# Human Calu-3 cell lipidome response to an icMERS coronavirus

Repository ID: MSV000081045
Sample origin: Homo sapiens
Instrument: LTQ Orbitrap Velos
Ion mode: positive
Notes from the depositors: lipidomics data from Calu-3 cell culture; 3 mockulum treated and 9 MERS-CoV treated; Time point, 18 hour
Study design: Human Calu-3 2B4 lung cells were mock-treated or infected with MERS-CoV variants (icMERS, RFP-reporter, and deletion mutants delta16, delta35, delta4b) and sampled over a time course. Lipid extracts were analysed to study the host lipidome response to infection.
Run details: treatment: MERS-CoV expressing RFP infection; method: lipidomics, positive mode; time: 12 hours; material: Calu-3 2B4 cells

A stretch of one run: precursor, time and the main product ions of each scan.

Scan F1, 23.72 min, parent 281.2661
strong (>30%): 246.1962 264.2154
medium (5-30%): 263.2074
weak (<5%): 109.0584 142.0176 143.0478 152.0785 156.0190 164.1391 166.0952 170.1089 171.1224 179.1028 180.2213 184.1777 185.1093 197.1241 245.2289

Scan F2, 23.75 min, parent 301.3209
strong (>30%): 283.2235 284.2376
medium (5-30%): 93.0741 128.0980 149.1566 151.1056 171.1027 180.1201 187.0809 194.0990 238.2129 245.3084 254.9997 259.1381 266.1936
weak (<5%): 137.0755 191.1310 203.0717

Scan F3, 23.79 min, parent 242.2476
strong (>30%): 206.2160 207.2548 224.1659 225.1523
medium (5-30%): 88.1119 109.1019 114.9872 116.0778 123.9813 154.2032 164.9521 181.1001 183.1673 185.1911 187.1052 196.1957 197.2299 198.1135

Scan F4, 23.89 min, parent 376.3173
strong (>30%): 113.0036 130.9837 358.2680
medium (5-30%): 82.9921 99.1321 111.0351 124.9743 137.0804 255.1877 283.2695 302.2971 316.1414 318.2896 320.2303 321.1784 331.3209 340.2165 359.3842

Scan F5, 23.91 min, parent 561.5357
strong (>30%): 306.2145 543.5181 544.5318
medium (5-30%): 256.2621 268.2607 271.2749 289.2468 294.3604 307.1522 409.3436 443.3773 460.7373 461.4196 476.0010 477.3662 501.3135 525.4713 545.4022

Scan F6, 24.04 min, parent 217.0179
strong (>30%): 155.0500 157.0671 161.0968 173.0001 199.1206 200.1615
medium (5-30%): 95.0984 111.0778 129.0324 143.1611 167.1088 175.1519 185.0764
weak (<5%): 135.1633 148.9927 169.1011

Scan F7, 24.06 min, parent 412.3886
strong (>30%): 352.3486
medium (5-30%): 216.9999 327.2793 394.4466 395.3878
weak (<5%): 130.0568 148.1324 265.2671 273.0248 301.3291 321.3854 329.3409 353.3588 354.2868 359.2850 366.4538 368.3722 370.6903

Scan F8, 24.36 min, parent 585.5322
strong (>30%): 304.3757 526.4098 527.4760 567.4466 568.5632
medium (5-30%): 296.9406 305.1373 361.4172 442.8503 445.2155 496.3672 500.3950 525.5998 528.4139 530.5392 541.6887 542.5598 558.5664

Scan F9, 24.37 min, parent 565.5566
strong (>30%): 282.2769 283.2548 284.2555
weak (<5%): 247.2318 248.2145 265.2136 266.2270 267.2822 547.4310

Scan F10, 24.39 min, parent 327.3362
strong (>30%): 250.9430 309.3003
medium (5-30%): 175.0100 197.0568 209.1106 221.1499 233.1124 234.0646 249.1605 253.2176 255.1815 267.1911 271.1357 279.1103 282.3351 285.1719 291.3070 310.2878

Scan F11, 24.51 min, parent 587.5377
strong (>30%): 306.2701 569.5780
medium (5-30%): 271.2441 289.2122 305.3113 307.0805 341.3011 370.2609 446.5240 447.4140 455.4599 489.4769 499.3930 515.5604 517.4372 527.4792 543.6648 570.6470

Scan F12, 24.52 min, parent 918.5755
strong (>30%): 581.2426 637.3055
medium (5-30%): 393.0865 525.1804
weak (<5%): 282.2791 337.0239 469.1186

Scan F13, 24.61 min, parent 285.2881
strong (>30%): 250.1989 268.2253
medium (5-30%): 248.2111 249.2034 267.2456
weak (<5%): 110.1209 128.9229 130.0963 136.1000 137.0746 142.1224 143.0835 151.0558 152.0948 200.1940 214.2552 215.1996 229.2135

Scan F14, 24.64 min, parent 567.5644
strong (>30%): 283.3082 284.2422 285.2686 549.4589
medium (5-30%): 282.2778 286.2461 479.4070 495.5036 507.3947 550.5701
weak (<5%): 239.0473 267.2186 337.1645 375.2561 379.3662 426.5055 511.4314 523.4349

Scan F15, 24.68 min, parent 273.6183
strong (>30%): 215.1714 255.2291 256.2154 257.1999
medium (5-30%): 99.1161 108.9976 134.9998 159.0618 161.1927 164.1722 171.0924 175.1503 178.0408 189.1233 203.0946 231.0804 243.1792 245.1772

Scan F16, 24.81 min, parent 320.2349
strong (>30%): 302.2909 303.1352 320.2319
medium (5-30%): 110.0294 112.0308 149.1840 152.1194 176.0566 182.0285 207.2307 232.0513 235.1297 254.2663 261.1205 262.1601 264.7393 276.1017 311.6924

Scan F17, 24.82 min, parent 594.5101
strong (>30%): 282.2792 313.2358 344.1929 346.2082
medium (5-30%): 234.0831 245.2266 248.0988 257.1732 263.2370 264.1812 265.2522 280.2635 362.2033
weak (<5%): 95.0853 97.1010 109.1011 135.1171 247.2421

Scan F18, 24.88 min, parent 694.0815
strong (>30%): 412.2783 475.5557 516.4343 605.5828 619.7354 633.5991 634.5345 635.6387 638.5140 658.8376 675.7795 676.6934
medium (5-30%): 333.2576 506.1700 553.5482 561.5731 580.7374 620.6306

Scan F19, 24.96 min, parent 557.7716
strong (>30%): 497.3199 539.5076 540.5756
medium (5-30%): 197.1164 255.1921 325.2611 351.3084 411.3953 425.5034 426.4024 460.3001 498.7515 499.4190 512.8597 515.3030 522.5754 523.5281 541.4741

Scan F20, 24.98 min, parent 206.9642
strong (>30%): 81.0571 95.1311 109.1298 111.1012 123.1545 137.0491 151.1370 189.1658
medium (5-30%): 69.0171 96.9056 122.0351 125.1144 135.0850 136.1825 150.1329 165.1892 190.1396
weak (<5%): 177.1165

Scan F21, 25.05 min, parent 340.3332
strong (>30%): 95.0851 97.1010 111.1163 121.1013 128.9537 148.9428 150.1533 176.9747 212.1803 248.2454 266.2563 280.2630 311.6920 322.3080

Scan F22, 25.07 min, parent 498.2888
strong (>30%): 217.0177 366.0206
medium (5-30%): 170.9371 338.0249 365.0220 371.2494 374.2750 390.0315

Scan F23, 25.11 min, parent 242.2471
strong (>30%): 224.1454 225.1981
medium (5-30%): 88.0890 111.1230 112.1008 136.1066 144.0219 154.0823 164.2140 165.1287 168.0439 169.0781 182.1050 184.1902 189.0518 195.1100 200.1203 207.1479

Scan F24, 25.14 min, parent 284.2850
strong (>30%): 249.2013 266.2292 267.2177
medium (5-30%): 247.1991 248.2162
weak (<5%): 136.0885 138.1514 150.1211 152.0284 157.0327 171.1091 178.0738 185.1189 199.1691 200.1839 213.1540 214.1558 228.2401

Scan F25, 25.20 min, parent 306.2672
strong (>30%): 271.2140 289.2226
medium (5-30%): 191.1931 205.1910 288.2353
weak (<5%): 135.0872 149.0285 158.9829 165.1588 177.1321 189.2033 193.2171 208.1997 210.2264 222.1067 236.2403 247.2428 261.2881

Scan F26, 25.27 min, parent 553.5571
strong (>30%): 270.2418 271.2279 272.2345 282.2491 283.2320 284.2441
weak (<5%): 247.2505 248.2523 265.2090 266.1904 267.3027 468.2307 493.3187 535.5529 536.5370

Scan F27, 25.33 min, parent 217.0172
strong (>30%): 155.0232 157.0490 173.1516 175.1373 199.1626
medium (5-30%): 66.9990 109.0013 111.1165 128.9643 147.1102 161.1293 200.0392
weak (<5%): 135.0084 137.1339 171.1024 175.9865

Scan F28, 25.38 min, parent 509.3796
strong (>30%): 180.9749 240.0471 282.2849 437.3876 449.3263 491.5019
medium (5-30%): 184.0338 319.3882 355.3945 368.4166 391.2361 407.4096 422.4386 431.4866 435.4000 438.4089 490.7991 492.5441

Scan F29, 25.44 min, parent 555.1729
strong (>30%): 537.4656 538.4892
medium (5-30%): 271.2683 272.2761 283.2337 286.2133 414.4377 415.0598 495.4851 519.3519 536.5939
weak (<5%): 273.2238 295.2270 371.1201 383.2445 423.4148 468.2812 497.4171

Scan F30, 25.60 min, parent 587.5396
strong (>30%): 530.4072 531.3057 569.4266
medium (5-30%): 282.2578 306.3591 393.3955 427.2694 447.6649 469.3962 473.3253 490.2205 513.3026 515.3752 525.5073 527.2501 532.3857 570.5331 571.7067

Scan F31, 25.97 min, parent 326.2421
strong (>30%): 308.3296
medium (5-30%): 88.1080 175.0801 179.1975 250.9945 263.1779 266.2302 267.1773 268.3256 270.2047 280.2017 281.2375 290.2629 298.3477 309.3256
weak (<5%): 238.2430 284.2314 291.1072

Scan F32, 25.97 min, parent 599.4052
strong (>30%): 219.1741 220.1775 221.1810
medium (5-30%): 128.9533
weak (<5%): 122.9320 207.2608 314.8172 349.8235 496.9689

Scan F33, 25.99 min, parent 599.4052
strong (>30%): 219.0731 220.0907 221.0887 582.3802
medium (5-30%): 525.0453 526.4673 581.2518
weak (<5%): 204.1119 318.1825 320.8141 356.1001 455.3483 512.3991 514.2669 515.3199 525.8669 541.4168 590.6954

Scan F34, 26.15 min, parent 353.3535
strong (>30%): 335.2817
medium (5-30%): 109.1461 123.0937 137.0756 151.1050 165.1962 193.1361 205.1867 213.1785 221.2082 233.2015 269.1311 279.2198 281.3120 283.3280 297.3578 317.2991 336.2950

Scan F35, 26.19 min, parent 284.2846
strong (>30%): 249.2108 267.2201
medium (5-30%): 247.2089 248.1862 266.2375
weak (<5%): 123.0675 136.0699 150.0552 151.0824 157.0762 164.0836 165.0743 171.1637 178.0864 199.1474 214.1436 227.2600 228.2471

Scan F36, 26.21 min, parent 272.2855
strong (>30%): 254.1657 255.3120
medium (5-30%): 84.0286 90.1017 102.1046 134.9457 142.0756 147.0844 159.1935 177.1663 187.1568 196.1634 199.1436 227.1273 229.8845 230.8804 237.1514 257.2256

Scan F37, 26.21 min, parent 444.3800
strong (>30%): 311.2938
medium (5-30%): 128.9529 176.9922
weak (<5%): 90.0025 113.9122 147.8349 154.1328 282.6898 296.1532 344.1773 407.7776

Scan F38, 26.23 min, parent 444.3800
strong (>30%): 311.3309 426.3966
medium (5-30%): 124.9640 176.9153 326.3574 360.1500 381.4012 384.3235 385.4536 386.3547 399.4084 400.4657 409.4776 427.3856 429.1356
weak (<5%): 346.1888 368.3134 387.2752

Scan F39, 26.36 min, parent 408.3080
strong (>30%): 221.1330 250.1439 266.1446 362.3317 363.3388
medium (5-30%): 220.1433 222.2336 248.1188 249.1296 294.2806 327.2489 334.4100 348.2802 390.4052 391.2946 406.3955
weak (<5%): 326.2932 366.4256

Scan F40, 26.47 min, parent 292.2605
strong (>30%): 128.9535
medium (5-30%): 113.0893 194.8408 227.0008 273.7236

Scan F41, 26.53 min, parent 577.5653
strong (>30%): 282.2712 296.3012 308.3183
medium (5-30%): 270.2526 291.3449 517.5048 559.5198 560.6399
weak (<5%): 184.1572 265.3033 273.3401 279.3305 283.1448 447.3844 518.7458 520.4991 561.5428 569.0715

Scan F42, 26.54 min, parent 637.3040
strong (>30%): 525.1790 581.2409
medium (5-30%): 337.0237 353.1875 393.0859
weak (<5%): 239.0466 469.1173

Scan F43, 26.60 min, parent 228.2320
strong (>30%): 175.0868 193.0952 211.1213
medium (5-30%): 210.1183
weak (<5%): 95.0117 109.1179 111.0447 115.0849 132.9954 135.1108 147.1638 150.0843 151.1698 155.1701

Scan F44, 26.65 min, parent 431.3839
strong (>30%): 98.9840
medium (5-30%): 208.9532 210.9500 311.2982 312.2980 343.0140 361.0237
weak (<5%): 110.9174 134.0643 398.1973

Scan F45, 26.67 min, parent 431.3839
strong (>30%): 244.1498 311.3531 318.9533 320.9246 413.3506
medium (5-30%): 107.0397 163.1629 173.1387 209.0758 210.9926 226.2469 228.2282 245.1835 342.2439 343.1114 371.3242 375.3286 415.3485

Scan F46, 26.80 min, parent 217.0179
strong (>30%): 155.0264 157.1163 173.0658 199.0454
medium (5-30%): 57.0848 111.0404 133.1536 143.1201 147.0447 156.1759 161.1441 183.0635 189.1695 200.1548
weak (<5%): 95.0533 128.8314 145.0265 149.0007

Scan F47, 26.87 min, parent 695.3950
strong (>30%): 637.3398 695.3943
medium (5-30%): 353.1883 581.2805
weak (<5%): 96.9517 196.8334 403.0987 427.0246 429.7992 451.4010 487.3271 687.1810

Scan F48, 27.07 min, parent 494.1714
strong (>30%): 475.3955 476.4226
medium (5-30%): 339.3898 408.9974 431.3728 434.3391 435.4482 451.2779 459.4912 477.3643
weak (<5%): 321.3632 373.1769 376.4348 420.3856 422.5158 436.3479 449.4815 462.4252

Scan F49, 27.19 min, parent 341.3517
strong (>30%): 128.9536 324.9865
medium (5-30%): 93.0474 95.0852 98.0581 209.0791 223.2202 234.9180 240.1879 255.2885 268.2751 271.2814 291.1878 316.3234 325.9841

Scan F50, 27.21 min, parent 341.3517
strong (>30%): 267.1767 323.2915 324.3506 325.0795 326.0871
medium (5-30%): 121.0894 193.0747 203.0474 228.8112 268.3378 269.3102 271.2669 281.1738 282.2458 283.2785 295.3697 305.2980 315.3142

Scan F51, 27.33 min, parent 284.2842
strong (>30%): 249.2634 267.2595
medium (5-30%): 248.2393 266.2343
weak (<5%): 112.0528 125.1135 136.0275 142.0997 143.0881 149.1242 150.1487 151.1872 165.1636 166.2172 186.2281 200.1954 227.2608 247.2647

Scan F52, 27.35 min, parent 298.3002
strong (>30%): 263.2194 281.2378
medium (5-30%): 280.2553
weak (<5%): 150.1228 157.1946 164.2133 165.0601 171.1614 185.1583 199.1857 200.1601 207.2011 213.1907 214.2064 228.2398 242.1961 261.2369 262.2742

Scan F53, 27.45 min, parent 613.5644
strong (>30%): 596.5800
medium (5-30%): 292.2647 357.1817 358.1069 470.4495 489.1169 502.5258 528.0139 529.1682 548.7189 554.6238 555.5548 569.6044 571.3933 577.6245 591.6171 595.3745 597.4860

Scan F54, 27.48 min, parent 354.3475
strong (>30%): 103.0016 175.1521 336.3516 337.4070
medium (5-30%): 264.2787 267.1180 270.1356 285.1227 318.3800
weak (<5%): 95.0878 97.1079 125.1454 214.1434 254.3028 266.1728 280.2341 291.3343 312.2929

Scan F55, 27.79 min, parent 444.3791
strong (>30%): 128.9535 300.3260 325.3077 426.4301
medium (5-30%): 109.1008 164.9198 175.0493 215.8190 301.8318 311.2943 322.7104 360.3861 426.0505

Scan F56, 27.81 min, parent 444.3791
strong (>30%): 300.3616 426.5043 427.4614 429.3086
medium (5-30%): 188.0443 223.1366 325.2944 340.3546 359.2021 381.4453 384.4751 385.1166 386.3805 388.3506 398.3045 400.3423 417.4798 435.8534

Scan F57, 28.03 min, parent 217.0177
strong (>30%): 157.0966 173.0862 199.0275
medium (5-30%): 111.0988 113.9375 115.0146 128.9925 130.0797 132.9973 136.9814 155.0977 171.0348 172.0830 175.9464 203.1578
weak (<5%): 93.0345 164.0115

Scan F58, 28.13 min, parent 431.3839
strong (>30%): 98.9839
medium (5-30%): 128.9532 149.0446 206.9763 208.9535 311.2942 312.2980 343.0144 361.0252
weak (<5%): 95.0842 109.1007 147.0668 168.8848 247.2657 342.0188 386.2661

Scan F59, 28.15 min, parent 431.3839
strong (>30%): 228.1259 244.1021 320.8969
medium (5-30%): 163.1388 173.0981 175.0830 181.1067 193.1478 198.2247 209.1880 211.1143 226.2359 227.2324 319.0094 340.3097 343.1105 361.1427 413.4214

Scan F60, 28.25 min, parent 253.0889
strong (>30%): 193.0793 195.1684 211.0596 235.2397
medium (5-30%): 59.0824 128.8479 169.0871 175.0406 176.9972 196.1334 207.1547 217.2146 218.1804 236.2656
weak (<5%): 123.0707 143.1020 179.1036 210.2461
